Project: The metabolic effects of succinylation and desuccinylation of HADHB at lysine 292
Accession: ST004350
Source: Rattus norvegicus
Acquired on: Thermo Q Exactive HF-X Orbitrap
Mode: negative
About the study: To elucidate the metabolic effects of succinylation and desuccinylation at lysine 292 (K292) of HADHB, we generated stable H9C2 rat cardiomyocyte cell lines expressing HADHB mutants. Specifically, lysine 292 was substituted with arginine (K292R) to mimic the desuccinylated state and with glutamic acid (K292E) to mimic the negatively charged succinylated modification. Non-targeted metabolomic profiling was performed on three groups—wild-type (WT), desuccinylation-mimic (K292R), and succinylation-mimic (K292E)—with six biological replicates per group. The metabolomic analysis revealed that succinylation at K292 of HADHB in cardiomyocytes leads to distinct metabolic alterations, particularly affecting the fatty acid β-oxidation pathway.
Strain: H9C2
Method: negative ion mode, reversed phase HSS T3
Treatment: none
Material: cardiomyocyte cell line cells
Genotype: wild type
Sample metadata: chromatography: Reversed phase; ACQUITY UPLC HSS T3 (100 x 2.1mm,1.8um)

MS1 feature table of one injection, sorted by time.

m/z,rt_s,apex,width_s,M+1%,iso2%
88.0393,20,5.0e6,11,-,-
576.9061,21,5.2e5,20,-,-
88.0393,23,4.6e6,8,-,-
83.0241,25,6.4e6,12,-,-
88.0393,32,4.8e6,13,-,-
201.0242,35,1.5e6,5,-,-
178.9714,36,5.9e6,4,-,-
314.9784,36,3.0e6,4,-,-
478.9857,37,4.5e6,3,-,-
171.0266,37,4.1e6,4,-,-
526.9881,37,2.6e6,3,-,-
396.9788,37,2.5e6,4,-,-
143.9901,37,1.5e6,4,-,-
157.0111,37,1.4e6,4,-,-
198.9746,37,1.4e6,2,-,-
169.0112,37,8.4e5,3,-,-
362.9803,38,3.7e6,4,-,-
444.9824,38,2.5e6,3,-,-
690.9943,38,2.3e6,3,-,-
838.0459,38,5.1e6,3,-,-
962.0492,38,4.1e6,3,-,-
455.0143,38,2.0e6,3,-,-
117.2558,38,1.3e6,3,-,-
772.9968,38,1.1e6,3,-,-
731.0103,39,6.5e6,3,-,-
127.0001,39,6.4e6,4,-,-
813.0166,39,5.9e6,3,-,-
895.0161,39,4.3e6,3,-,-
291.0069,39,3.5e6,4,-,-
79.4485,39,2.5e6,3,-,-
209.0033,39,2.2e6,3,-,-
76.2547,39,2.2e6,4,-,-
127.9954,39,2.2e6,4,-,-
238.9937,39,2.0e6,3,-,-
158.9379,39,1.6e6,4,-,-
76.2572,39,1.4e6,3,-,-
88.5600,39,1.3e6,3,-,-
155.0317,39,1.1e6,4,-,-
145.0973,40,2.9e6,6,-,-
408.7406,43,5.6e6,2,-,-
92.9180,43,4.6e6,13,-,-
448.7613,43,3.7e6,5,-,-
216.8804,43,3.2e6,3,-,-
484.6666,44,5.4e6,4,-,-
602.5893,44,5.3e6,3,-,-
94.9296,44,4.5e6,10,-,-
573.6032,44,4.5e6,7,-,-
572.6084,44,3.7e6,13,-,-
483.6724,44,2.7e6,12,-,-
808.3952,44,5.7e6,4,-,-
426.7093,44,4.5e6,13,-,-
523.6337,44,4.1e6,13,-,-
543.6252,44,3.6e6,5,-,-
508.6247,44,3.3e6,7,-,-
589.5691,44,2.1e6,4,-,-
517.6399,44,1.8e6,4,-,-
810.3972,45,6.6e6,4,-,-
515.6431,45,6.2e6,7,-,-
618.5480,45,6.1e6,5,-,-
498.6396,45,6.0e6,6,-,-
168.8569,45,5.7e6,9,-,-
544.6245,45,5.6e6,13,-,-
398.6947,45,4.3e6,5,-,-
510.6197,45,4.0e6,4,-,-
647.5311,45,3.7e6,4,-,-
353.0086,45,3.6e6,4,-,-
410.9655,45,3.4e6,5,-,-
814.3869,45,3.3e6,7,-,-
568.5778,45,3.2e6,4,-,-
594.5333,45,3.1e6,3,-,-
634.5168,45,3.0e6,4,-,-
806.4000,45,2.9e6,6,-,-
472.6529,45,2.6e6,4,-,-
488.6641,45,2.6e6,13,-,-
800.4106,45,2.4e6,4,-,-
626.5370,45,2.2e6,3,-,-
238.0939,45,2.2e6,5,-,-
300.7476,45,2.0e6,4,-,-
448.6687,46,6.5e6,7,-,-
228.8122,46,6.3e6,6,-,-
486.6642,46,6.1e6,13,-,-
274.7922,46,6.0e6,7,-,-
462.6426,46,5.9e6,7,-,-
332.7496,46,5.8e6,5,-,-
556.5945,46,5.7e6,6,-,-
520.5984,46,5.5e6,7,-,-
398.7270,46,5.3e6,6,-,-
156.8769,46,5.3e6,13,-,-
390.7082,46,5.3e6,6,-,-
566.5826,46,5.3e6,6,-,-
427.7066,46,5.1e6,7,-,-
516.6044,46,5.0e6,6,-,-
580.5529,46,5.0e6,5,-,-
790.4284,46,4.7e6,5,-,-
542.6309,46,4.6e6,12,-,-
404.7329,46,4.5e6,5,-,-
404.6844,46,4.2e6,8,-,-
487.6592,46,4.1e6,6,-,-
428.7057,46,4.0e6,13,-,-
112.8951,46,3.9e6,13,-,-
286.8189,46,3.7e6,5,-,-
522.6382,46,3.6e6,7,-,-
718.5057,46,3.4e6,9,-,-
551.6110,46,3.1e6,8,-,-
473.6515,46,3.1e6,5,-,-
604.5880,46,3.0e6,12,-,-
493.6533,46,3.0e6,6,-,-
676.5151,46,2.9e6,7,-,-
521.6328,46,2.9e6,5,-,-
168.0267,46,2.9e6,17,-,-
546.6243,46,2.9e6,7,-,-
611.5659,46,2.7e6,3,-,-
502.6744,46,2.7e6,13,-,-
509.6174,46,2.5e6,5,-,-
355.0035,46,2.3e6,3,-,-
402.7354,46,2.3e6,7,-,-
450.6643,46,2.3e6,5,-,-
776.4576,46,2.3e6,9,-,-
661.5431,46,2.2e6,4,-,-
348.7245,46,2.2e6,6,-,-
520.6430,46,2.1e6,12,-,-
405.7169,46,2.0e6,12,-,-
512.6506,46,1.8e6,5,-,-
407.7144,46,1.7e6,11,-,-
170.8537,46,1.6e6,12,-,-
343.8999,46,1.4e6,4,-,-
139.9832,46,6.0e6,4,-,-
166.8596,46,5.3e6,13,-,-
514.6471,46,4.7e6,14,-,-
399.7267,46,4.2e6,11,-,-
206.0009,46,3.9e6,7,-,-
346.7734,46,3.6e6,13,-,-
662.5398,46,3.6e6,12,-,-
495.6523,46,2.9e6,13,-,-
456.6533,46,2.9e6,10,-,-
591.5720,46,2.8e6,6,-,-
522.5998,46,2.8e6,4,-,-
457.6830,46,2.5e6,7,-,-
564.6323,46,2.3e6,9,-,-
412.9633,46,2.2e6,5,-,-
580.5980,46,2.2e6,6,-,-
154.0614,46,2.1e6,10,-,-
406.7315,46,1.7e6,6,-,-
406.6839,46,1.6e6,5,-,-
401.8572,46,1.4e6,7,-,-
133.0129,47,6.8e6,3,-,-
448.7142,47,4.2e6,11,-,-
600.6016,47,4.0e6,11,-,-
588.6170,47,3.6e6,11,-,-
472.6945,47,3.6e6,12,-,-
639.5483,47,2.9e6,7,-,-
545.6241,47,2.6e6,9,-,-
492.6540,47,2.6e6,13,-,-
601.5830,47,2.5e6,6,-,-
429.7028,47,2.3e6,5,-,-
464.6408,47,2.2e6,13,-,-
414.7332,47,2.0e6,9,-,-
328.0577,48,5.5e6,3,-,-
484.6736,48,4.8e6,9,-,-
279.0388,48,4.7e6,3,-,-
366.7778,48,4.2e6,12,-,-
199.0365,48,3.7e6,3,-,-
283.9439,48,3.2e6,5,-,-
380.7376,48,2.7e6,8,-,-
455.6876,48,2.4e6,13,-,-
174.0291,48,2.2e6,4,-,-
348.7714,48,2.2e6,6,-,-
562.6356,48,1.9e6,11,-,-
575.5992,48,1.9e6,7,-,-
341.9027,48,1.6e6,13,-,-
406.7624,49,6.8e6,10,-,-
434.8023,49,3.7e6,4,-,-
250.8597,49,3.5e6,10,-,-
522.6831,49,3.3e6,11,-,-
310.8164,49,3.3e6,14,-,-
364.7797,49,3.2e6,14,-,-
598.6082,49,3.1e6,14,-,-
204.9404,49,2.8e6,6,-,-
818.4564,49,2.8e6,13,-,-
344.7776,49,2.2e6,13,-,-
720.5050,49,2.2e6,12,-,-
102.9556,49,2.1e6,10,-,-
469.6975,49,1.6e6,8,-,-
430.8100,49,5.5e6,5,-,-
432.8081,49,5.5e6,10,-,-
608.6798,49,5.4e6,7,-,-
318.8855,49,5.0e6,5,-,-
550.7186,49,4.7e6,7,-,-
376.8466,49,4.2e6,7,-,-
482.6925,49,3.5e6,11,-,-
816.4617,49,3.4e6,9,-,-
660.5487,49,3.4e6,13,-,-
540.6507,49,2.9e6,6,-,-
137.1301,49,2.6e6,6,-,-
379.7408,49,2.4e6,10,-,-
572.7634,49,2.3e6,3,-,-
206.9376,49,2.0e6,4,-,-
546.7272,49,2.0e6,10,-,-
285.9420,49,1.9e6,17,-,-
264.8963,49,1.8e6,4,-,-
